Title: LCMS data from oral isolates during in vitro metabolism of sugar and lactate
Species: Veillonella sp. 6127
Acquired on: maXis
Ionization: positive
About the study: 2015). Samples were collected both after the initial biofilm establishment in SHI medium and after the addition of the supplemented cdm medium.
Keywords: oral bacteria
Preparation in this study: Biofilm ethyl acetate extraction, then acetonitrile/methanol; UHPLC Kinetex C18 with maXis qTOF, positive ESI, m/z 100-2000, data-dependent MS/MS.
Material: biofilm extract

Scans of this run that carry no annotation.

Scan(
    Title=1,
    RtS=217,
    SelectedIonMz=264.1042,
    peaks={97.045: 5, 111.044: 5, 115.052: 5, 123.002: 5, 136.005: 7, 138.052: 5, 142.044: 5, 154.018: 6, 158.028: 5, 160.051: 6, 169.056: 6, 170.059: 5, 187.015: 5, 192.998: 10, 199.064: 8, 205.061: 6, 217.072: 9, 224.025: 6, 244.097: 6, 245.126: 6, 248.937: 5, 264.101: 100}
)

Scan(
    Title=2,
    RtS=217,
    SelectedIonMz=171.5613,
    peaks={127.978: 9, 128.045: 11, 130.964: 12, 132.004: 17, 132.030: 13, 132.082: 10, 132.944: 9, 134.941: 10, 141.050: 12, 142.042: 41, 143.062: 11, 146.992: 10, 150.012: 12, 150.985: 9, 151.045: 40, 152.122: 10, 153.098: 13, 160.052: 100, 160.991: 11, 168.033: 10, 169.056: 87, 169.085: 10}
)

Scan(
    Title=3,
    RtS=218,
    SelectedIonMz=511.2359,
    peaks={117.967: 8, 229.156: 19, 241.019: 7, 265.134: 7, 266.097: 8, 267.109: 100, 268.112: 18, 291.183: 9, 294.944: 9, 301.052: 7, 319.104: 20, 340.120: 8, 346.062: 9, 355.200: 8, 377.152: 8, 396.665: 10, 397.069: 7, 446.975: 9, 451.197: 8, 467.158: 9, 481.531: 8, 509.279: 10}
)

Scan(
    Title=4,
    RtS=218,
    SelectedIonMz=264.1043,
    peaks={132.049: 67, 157.093: 46, 169.051: 75, 174.048: 66, 174.995: 59, 183.019: 53, 185.044: 43, 187.012: 44, 205.030: 63, 209.076: 55, 213.069: 57, 218.089: 50, 221.062: 48, 222.051: 45, 230.154: 42, 235.102: 65, 236.909: 50, 239.150: 49, 245.130: 44, 248.081: 56, 262.099: 43, 264.102: 100}
)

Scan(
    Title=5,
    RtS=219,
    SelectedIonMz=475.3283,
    peaks={97.080: 10, 122.947: 12, 155.077: 10, 177.104: 10, 190.078: 12, 236.918: 10, 301.087: 10, 316.013: 10, 331.218: 10, 341.233: 10, 345.137: 17, 365.422: 13, 375.153: 12, 380.064: 11, 385.926: 11, 437.225: 14, 447.013: 14, 451.171: 10, 452.715: 11, 457.334: 11, 460.288: 10, 475.322: 100}
)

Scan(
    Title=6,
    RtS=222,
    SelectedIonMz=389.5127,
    peaks={133.967: 40, 139.107: 40, 149.021: 62, 167.034: 41, 223.093: 46, 223.995: 39, 228.909: 44, 247.940: 40, 287.962: 52, 330.214: 54, 339.990: 100, 347.007: 42, 349.006: 45, 350.005: 43, 350.965: 43, 351.258: 47, 359.130: 40, 360.010: 56, 367.452: 38, 369.018: 42, 383.665: 52, 387.233: 38}
)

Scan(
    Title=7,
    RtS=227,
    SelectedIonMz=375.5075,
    peaks={135.003: 17, 188.036: 16, 200.073: 12, 245.127: 18, 264.107: 26, 275.126: 13, 283.074: 41, 284.077: 17, 285.095: 20, 301.085: 57, 302.092: 20, 307.097: 19, 319.095: 100, 320.097: 25, 323.088: 22, 329.080: 61, 330.082: 19, 335.101: 16, 347.091: 52, 348.092: 17, 353.108: 22, 373.113: 16}
)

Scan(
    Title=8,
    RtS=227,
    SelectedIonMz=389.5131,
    peaks={129.047: 24, 138.057: 22, 149.022: 46, 151.045: 22, 167.030: 31, 169.054: 23, 177.126: 23, 179.017: 24, 200.051: 23, 265.101: 22, 266.097: 91, 283.077: 67, 285.080: 22, 301.085: 100, 302.091: 52, 319.097: 75, 329.079: 31, 347.056: 22, 347.090: 29, 350.058: 23, 364.078: 45, 365.080: 28}
)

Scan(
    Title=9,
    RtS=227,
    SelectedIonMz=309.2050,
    peaks={98.063: 12, 160.053: 11, 169.057: 10, 193.042: 10, 194.977: 10, 197.100: 12, 205.078: 9, 245.121: 22, 247.141: 9, 261.775: 11, 264.098: 25, 267.108: 100, 268.113: 15, 277.124: 10, 279.166: 10, 279.348: 11, 289.091: 10, 289.297: 12, 301.102: 10, 307.115: 9, 307.261: 11, 309.201: 9}
)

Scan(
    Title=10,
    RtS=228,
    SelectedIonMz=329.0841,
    peaks={136.006: 7, 136.086: 4, 169.004: 12, 177.022: 8, 187.014: 4, 209.090: 4, 213.057: 4, 245.129: 5, 267.110: 9, 268.113: 5, 274.077: 6, 283.076: 62, 284.079: 9, 301.084: 100, 302.088: 15, 303.087: 5, 309.099: 7, 319.094: 84, 320.101: 8, 321.098: 5, 327.107: 6, 327.230: 6}
)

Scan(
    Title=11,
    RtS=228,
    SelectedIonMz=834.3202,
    peaks={283.073: 15, 299.044: 14, 301.079: 24, 317.058: 34, 318.059: 7, 319.057: 13, 319.095: 18, 345.053: 48, 346.068: 56, 347.057: 15, 349.046: 7, 364.080: 90, 365.083: 16, 543.166: 11, 544.167: 7, 545.165: 14, 547.155: 8, 589.173: 7, 590.189: 100, 591.190: 46, 592.196: 10, 607.170: 7}
)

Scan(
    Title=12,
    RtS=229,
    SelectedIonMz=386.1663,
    peaks={160.050: 4, 169.057: 3, 227.077: 3, 245.125: 11, 264.101: 100, 265.102: 5, 266.091: 3, 283.074: 9, 301.084: 19, 302.091: 4, 317.056: 3, 319.095: 14, 345.048: 4, 346.067: 5, 347.070: 3, 347.098: 5, 364.082: 7}
)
